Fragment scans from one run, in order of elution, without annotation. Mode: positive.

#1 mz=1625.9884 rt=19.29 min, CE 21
# Major
193.5557; 202.2141; 289.0461; 298.2079; 468.9806; 484.9477; 837.1308; 1464.7491

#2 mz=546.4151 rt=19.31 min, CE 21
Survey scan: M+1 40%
# Major
77.9714; 156.1382; 250.1631; 413.8281

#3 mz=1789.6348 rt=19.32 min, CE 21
# Major
201.3284; 202.7871; 892.8271; 1104.9657

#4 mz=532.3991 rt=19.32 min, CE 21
# Major
142.1226
# Minor
66.9193; 128.0621; 137.9861; 142.1167; 179.0848; 221.7497; 249.2269; 275.9917; 290.2643

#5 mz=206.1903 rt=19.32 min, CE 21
# Major
206.1902
# Minor
66.0112; 78.9920; 99.9123; 125.1073

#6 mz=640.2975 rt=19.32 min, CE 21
# Major
102.1277; 203.0851
# Minor
380.4323; 605.7505

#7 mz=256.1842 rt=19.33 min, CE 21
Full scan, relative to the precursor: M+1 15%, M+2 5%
# Major
256.1841
# Minor
125.1073; 194.0092

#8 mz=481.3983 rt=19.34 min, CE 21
# Major
318.7925; 363.7896; 381.8004; 422.8383
# Minor
122.0746; 125.0207; 337.0305

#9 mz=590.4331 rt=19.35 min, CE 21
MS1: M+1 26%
# Major
102.1276; 590.4318
# Minor
66.9850; 134.0126; 240.0521; 280.0049; 330.8443

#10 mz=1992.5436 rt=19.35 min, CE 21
# Major
156.2760; 161.5875; 237.3170; 360.1840; 577.8768; 661.8231; 859.5497; 946.9848; 1581.8506

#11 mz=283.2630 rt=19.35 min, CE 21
# Major
283.2634
# Minor
76.0470; 89.0599; 114.9708

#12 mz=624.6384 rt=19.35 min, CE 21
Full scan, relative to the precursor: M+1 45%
# Major
88.1122; 513.2573
# Minor
89.1155; 122.0720; 223.9020; 400.3254; 569.3203

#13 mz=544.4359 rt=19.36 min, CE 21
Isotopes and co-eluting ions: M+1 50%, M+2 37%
# Major
95.0573; 129.0043; 193.9111; 227.0833; 382.8012; 469.4680

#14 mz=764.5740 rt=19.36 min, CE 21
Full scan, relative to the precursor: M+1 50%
# Major
102.1276; 764.5740

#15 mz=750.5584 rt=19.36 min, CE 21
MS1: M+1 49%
# Major
88.1120; 750.5581

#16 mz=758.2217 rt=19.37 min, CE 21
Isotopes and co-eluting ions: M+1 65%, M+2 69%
# Major
299.0619; 758.2217
# Minor
149.0449; 225.0432; 281.0513; 355.0701; 359.0280; 415.0337; 429.0886; 503.1080

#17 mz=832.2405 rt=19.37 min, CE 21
# Major
355.0696; 832.2383
# Minor
149.0449; 221.0836; 225.0432; 239.0952; 281.0509; 299.0625; 415.0362; 429.0891

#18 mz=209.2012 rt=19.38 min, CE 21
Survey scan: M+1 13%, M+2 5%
# Major
209.2010
# Minor
149.0233; 167.0340

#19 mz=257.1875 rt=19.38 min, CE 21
# Major
257.1877
# Minor
110.9618; 115.0766; 169.1524; 195.0127; 243.1510

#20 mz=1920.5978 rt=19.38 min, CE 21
# Major
182.9513; 255.8983; 338.0911; 508.1015; 1143.4977; 1229.3580; 1467.4169

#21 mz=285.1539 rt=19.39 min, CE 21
# Major
116.9662; 159.0131; 201.0600; 241.0917; 243.1067; 285.1535
# Minor
161.1789; 190.8348; 216.7492; 268.7592

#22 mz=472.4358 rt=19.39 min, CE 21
# Major
56.0145; 102.1280; 134.0822; 171.9952

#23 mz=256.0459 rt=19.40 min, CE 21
# Major
194.0094; 256.0461
# Minor
88.0758; 125.1075

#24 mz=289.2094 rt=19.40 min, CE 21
# Major
88.1121
# Minor
67.9626; 163.8532; 169.1271

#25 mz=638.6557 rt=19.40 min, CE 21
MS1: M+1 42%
# Major
102.1276
# Minor
77.9723; 84.8791; 102.0837; 103.1311; 157.9256; 233.7393; 293.3356; 360.3400; 538.5391

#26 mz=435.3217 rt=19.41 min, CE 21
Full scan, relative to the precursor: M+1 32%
# Major
51.9060; 106.1287; 229.7988; 241.0005; 253.0998; 277.0427; 335.1783; 435.3250

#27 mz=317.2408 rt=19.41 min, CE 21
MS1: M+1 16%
# Major
102.1277
# Minor
122.8907; 230.1721

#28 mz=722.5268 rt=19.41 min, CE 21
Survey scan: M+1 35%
# Major
551.3287; 607.3900; 663.4536; 722.5270
# Minor
88.9625; 107.9481; 184.1933; 248.8166; 271.7597; 495.2656

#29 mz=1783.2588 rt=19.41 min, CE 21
# Major
161.0659; 170.6339; 186.5467; 213.0835; 214.6186; 241.8767; 475.7170; 526.5926; 620.9268

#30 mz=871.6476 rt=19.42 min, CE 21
# Major
209.2012
# Minor
107.9870; 128.9998; 148.8353; 203.2543; 231.0254; 290.7299; 322.7051

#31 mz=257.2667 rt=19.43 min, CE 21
# Major
257.2668
# Minor
84.0310; 84.1165; 107.8574; 111.9206; 144.1068; 195.0125; 196.0054; 206.0329; 231.1577

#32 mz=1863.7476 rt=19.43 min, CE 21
# Major
187.9707; 203.0850; 210.9207; 316.0513; 321.1122; 825.9897; 853.5848; 863.7524; 1204.4567

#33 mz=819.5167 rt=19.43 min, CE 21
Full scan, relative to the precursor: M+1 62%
# Major
143.9005; 150.9367; 156.1750; 248.7615; 255.1175; 291.9285; 292.3466; 312.2946; 330.2186; 439.9436

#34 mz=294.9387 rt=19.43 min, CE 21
# Major
63.9885; 74.1061; 158.9640; 173.8628; 221.1163
# Minor
105.0116; 119.0647; 288.3177

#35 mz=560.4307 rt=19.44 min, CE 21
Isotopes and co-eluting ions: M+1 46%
# Major
170.1541; 303.1815; 470.7524; 525.7684

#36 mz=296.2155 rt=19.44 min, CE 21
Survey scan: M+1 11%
# Major
125.1073; 207.1856; 296.2155
# Minor
90.9767

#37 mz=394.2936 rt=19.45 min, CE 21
# Major
53.0794; 71.0856; 134.0022; 202.0897; 209.1176; 265.2437; 361.0361

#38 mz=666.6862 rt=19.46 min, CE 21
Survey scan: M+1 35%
# Major
102.1277; 666.6895
# Minor
89.8911; 175.7867; 187.9337; 202.0898; 533.9258; 533.9765; 565.5660

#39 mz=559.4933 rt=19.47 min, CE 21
# Major
168.0738; 207.2424; 339.7369; 383.4025; 420.8975; 465.9270; 517.4478

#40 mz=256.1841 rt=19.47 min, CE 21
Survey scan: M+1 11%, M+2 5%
# Major
256.1840
# Minor
125.1071; 157.0794; 194.0092

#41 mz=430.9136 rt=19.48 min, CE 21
# Major
158.9641
# Minor
54.9243; 60.0809; 64.9774; 65.9655; 98.9841; 144.1321; 256.7394; 414.2049; 430.9138

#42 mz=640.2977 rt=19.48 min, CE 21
# Major
102.1277; 268.9961; 445.5050
# Minor
86.0491; 267.1641; 336.2528; 376.3642; 390.7622

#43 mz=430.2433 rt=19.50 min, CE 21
# Major
158.9640; 430.2434
# Minor
60.0809; 64.9775; 98.9842; 139.9738; 152.8027; 203.9364; 323.1585; 324.2504

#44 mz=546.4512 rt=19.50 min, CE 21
# Major
145.8925; 156.1384; 161.8766; 186.8524; 318.8262; 320.7821

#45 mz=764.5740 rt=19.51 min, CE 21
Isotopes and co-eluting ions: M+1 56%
# Major
102.1277; 764.5743

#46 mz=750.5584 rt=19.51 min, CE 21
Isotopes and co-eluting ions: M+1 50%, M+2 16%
# Major
88.1120; 750.5583

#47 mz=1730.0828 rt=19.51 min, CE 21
# Major
165.2033; 200.0060; 979.1655; 1615.6324

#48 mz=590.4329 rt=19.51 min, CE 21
# Major
102.1277; 590.4308
# Minor
88.9301; 133.0867; 172.2235; 194.1681; 200.1999; 544.1166

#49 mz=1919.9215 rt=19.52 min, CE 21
# Major
205.9952; 268.4597; 370.9118; 423.3232; 455.3208; 588.4240; 590.1596

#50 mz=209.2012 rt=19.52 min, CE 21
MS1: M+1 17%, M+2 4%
# Major
209.2011
# Minor
149.0233

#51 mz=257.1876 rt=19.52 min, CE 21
# Major
257.1874
# Minor
54.9647; 82.8853; 126.0287; 182.8703; 194.0105; 195.0123

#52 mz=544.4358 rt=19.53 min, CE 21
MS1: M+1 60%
# Major
158.9643; 181.8312; 227.0834; 273.0345

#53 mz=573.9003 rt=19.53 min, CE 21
# Major
70.9360; 88.1123; 90.8808; 97.0278; 162.0087

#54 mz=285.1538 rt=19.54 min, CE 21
# Major
116.9662; 159.0133; 201.0599; 241.0911; 243.1070; 285.1533
# Minor
75.9638; 119.9301; 231.1535; 280.9774

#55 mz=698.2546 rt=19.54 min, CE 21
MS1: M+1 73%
# Major
83.0104; 221.0844; 239.0949; 295.1032; 369.1242; 473.0402; 580.3423; 671.1170; 698.2543
# Minor
183.2019

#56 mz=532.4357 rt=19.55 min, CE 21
# Major
142.1227
# Minor
74.3319; 107.5695; 111.1781

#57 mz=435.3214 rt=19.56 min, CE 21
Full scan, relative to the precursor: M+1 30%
# Major
61.9721; 133.8588; 176.1635; 274.7964; 346.0222; 399.9270; 435.3243

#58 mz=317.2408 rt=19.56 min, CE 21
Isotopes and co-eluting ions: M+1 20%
# Major
102.1277
# Minor
108.8944; 123.8348; 171.1415; 290.2254

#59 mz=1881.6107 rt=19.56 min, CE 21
# Major
189.4185; 224.5499; 242.9414; 435.2945; 452.6804; 507.6909; 607.3462; 1012.3936; 1558.2168; 1780.6659

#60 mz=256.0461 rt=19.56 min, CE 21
# Major
194.0092; 256.0460
# Minor
125.1069

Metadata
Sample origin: Homo sapiens; human cytomegalovirus
Mass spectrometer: Thermo Orbitrap Exploris 240
Method: positive mode, reversed phase C18
Time: 72 hours post infection
Strain: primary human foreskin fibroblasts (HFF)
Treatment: HCMV infection with vehicle (water)
Material: cultured primary fibroblast cells
Sample: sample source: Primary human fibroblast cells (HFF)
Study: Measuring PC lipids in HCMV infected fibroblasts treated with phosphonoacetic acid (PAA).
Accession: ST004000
